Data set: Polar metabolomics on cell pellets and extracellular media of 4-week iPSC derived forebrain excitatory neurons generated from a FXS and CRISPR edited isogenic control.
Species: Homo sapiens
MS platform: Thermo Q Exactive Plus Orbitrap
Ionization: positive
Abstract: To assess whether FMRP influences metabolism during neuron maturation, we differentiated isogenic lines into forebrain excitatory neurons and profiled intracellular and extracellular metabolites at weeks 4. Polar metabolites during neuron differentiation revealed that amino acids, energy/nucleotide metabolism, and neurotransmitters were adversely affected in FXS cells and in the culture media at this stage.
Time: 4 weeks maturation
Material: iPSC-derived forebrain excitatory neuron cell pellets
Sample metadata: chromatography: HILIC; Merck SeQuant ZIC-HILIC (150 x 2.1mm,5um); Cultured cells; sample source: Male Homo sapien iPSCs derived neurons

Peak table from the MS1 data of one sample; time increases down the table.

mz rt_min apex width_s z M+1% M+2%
144.077 16.24 3.9e4 14 - - -
234.149 16.24 3.7e4 6 - - -
374.857 16.24 3.5e4 12 - - -
266.897 16.26 1.7e5 17 - - -
358.880 16.26 8.7e4 16 - - -
83.050 16.26 4.9e4 79 - - -
356.856 16.26 4.5e4 17 - - -
88.079 16.26 3.9e4 12 - - -
464.844 16.28 6.9e4 9 - - -
186.113 16.28 6.6e4 397 - - -
398.840 16.28 5.5e4 10 - - -
178.036 16.31 6.7e4 163 - - -
167.118 16.31 5.5e4 30 - - -
211.108 16.31 4.4e4 17 - - -
149.060 16.33 2.1e5 196 - - -
150.091 16.33 7.3e4 200 - - -
168.123 16.33 7.2e4 193 - - -
84.064 16.33 4.6e4 42 - - -
106.050 16.33 4.2e4 10 - - -
136.112 16.33 4.1e4 10 - - -
135.117 16.33 4.1e4 17 - - -
292.142 16.36 8.8e4 77 - - -
167.154 16.36 7.2e4 14 - - -
167.090 16.36 4.8e4 17 - - -
114.105 16.36 3.9e4 46 - - -
117.139 16.38 6.1e4 16 - - -
185.165 16.38 5.3e4 62 - - -
215.158 16.38 4.7e4 22 - - -
164.107 16.38 4.4e4 196 - - -
